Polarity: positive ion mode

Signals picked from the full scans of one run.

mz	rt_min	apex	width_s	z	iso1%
598.526	17.54	4.3e1	5	-	-
573.508	17.54	3.8e1	5	-	-
558.499	17.54	2.8e1	4	-	-
197.975	17.54	2.2e1	5	-	-
720.706	17.55	5.8e1	5	-	-
614.557	17.55	5.6e1	13	-	-
628.576	17.55	5.4e1	8	-	-
714.681	17.55	5.1e1	8	-	-
597.598	17.55	4.3e1	6	-	-
625.646	17.55	4.2e1	6	-	-
587.525	17.55	4.1e1	10	-	-
508.489	17.55	3.4e1	4	-	-
494.470	17.55	2.7e1	10	-	-
492.451	17.55	2.4e1	4	-	-
700.655	17.55	5.6e1	3	-	-
1022.661	17.55	5.0e1	3	-	-
730.694	17.55	4.9e1	16	-	-
724.681	17.55	4.7e1	7	-	-
539.530	17.55	4.4e1	8	-	-
546.497	17.55	4.3e1	16	-	-
182.190	17.55	4.1e1	21	-	-
764.722	17.55	3.9e1	5	-	-
750.731	17.55	3.7e1	4	-	-
613.541	17.55	3.5e1	6	-	-
823.535	17.55	2.8e1	5	-	-
419.316	17.55	2.7e1	7	-	-
525.526	17.55	2.4e1	4	-	-
427.293	17.55	1.9e1	5	-	-
112.091	17.55	1.7e1	5	-	-
440.942	17.55	1.5e1	6	-	-
526.527	17.56	4.8e1	10	-	-
522.496	17.56	4.4e1	6	-	-
711.667	17.56	3.2e1	6	-	-
756.702	17.56	3.1e1	6	-	-
611.514	17.56	2.5e1	5	-	-
521.474	17.56	2.3e1	5	-	-
577.536	17.57	4.7e1	6	-	-
697.642	17.57	4.5e1	10	-	-
553.547	17.57	4.2e1	5	-	-
429.369	17.57	2.7e1	3	-	-
771.743	17.57	2.3e1	5	-	-
722.405	17.57	1.8e1	4	-	-
675.645	17.58	5.5e1	8	-	-
603.549	17.58	5.0e1	4	-	-
547.490	17.58	3.5e1	2	-	-
570.583	17.58	3.2e1	3	-	-
537.515	17.58	2.7e1	4	-	-
586.528	17.59	2.9e1	6	-	-
496.478	17.59	2.0e1	3	-	-
506.473	17.59	1.8e1	4	-	-
128.142	17.60	4.7e1	4	-	-
627.545	17.60	3.8e1	4	-	-
613.530	17.60	3.8e1	7	-	-
651.515	17.60	3.1e1	4	-	-
124.088	17.60	1.6e1	3	-	-
102.127	17.61	5.7e1	5	-	-
665.670	17.61	4.5e1	4	-	-
698.650	17.61	4.5e1	4	-	-
653.592	17.61	3.3e1	3	-	-
338.338	17.61	3.2e1	5	-	-
326.875	17.61	2.7e1	10	-	-
217.101	17.61	1.6e1	6	-	-
515.347	17.61	1.5e1	3	-	-
686.637	17.61	6.1e1	6	-	-
629.564	17.61	4.3e1	5	-	-
186.150	17.61	3.3e1	8	-	-
572.501	17.61	3.2e1	5	-	-
145.988	17.61	1.7e1	3	-	-
543.453	17.61	1.6e1	5	-	-
538.522	17.62	5.2e1	6	-	-
718.697	17.62	5.1e1	6	-	-
413.266	17.62	4.5e1	13	-	-
229.139	17.62	3.9e1	8	-	-
841.796	17.62	3.1e1	6	-	-
519.463	17.62	3.0e1	4	-	-
571.503	17.62	2.7e1	3	-	-
549.508	17.62	2.7e1	4	-	-
570.599	17.62	2.6e1	4	-	-
970.695	17.62	2.2e1	6	-	-
591.544	17.63	4.4e1	2	-	-
551.521	17.63	3.1e1	3	-	-
141.138	17.63	2.6e1	3	-	-
959.571	17.63	1.9e1	5	-	-
484.483	17.63	1.7e1	6	-	-
732.714	17.64	5.6e1	7	-	-
696.651	17.64	5.4e1	9	-	-
822.527	17.64	5.4e1	3	-	-
938.771	17.64	5.2e1	6	-	-
574.524	17.64	4.4e1	4	-	-
639.560	17.64	3.2e1	6	-	-
597.610	17.64	3.1e1	4	-	-
573.516	17.64	3.0e1	7	-	-
639.659	17.64	2.6e1	5	-	-
693.593	17.64	2.0e1	5	-	-
1000.741	17.64	1.8e1	5	-	-
443.329	17.64	1.8e1	5	-	-
1453.686	17.64	1.7e1	3	-	-
669.602	17.65	4.1e1	7	-	-
655.586	17.65	3.8e1	5	-	-
623.618	17.66	5.8e1	5	-	-
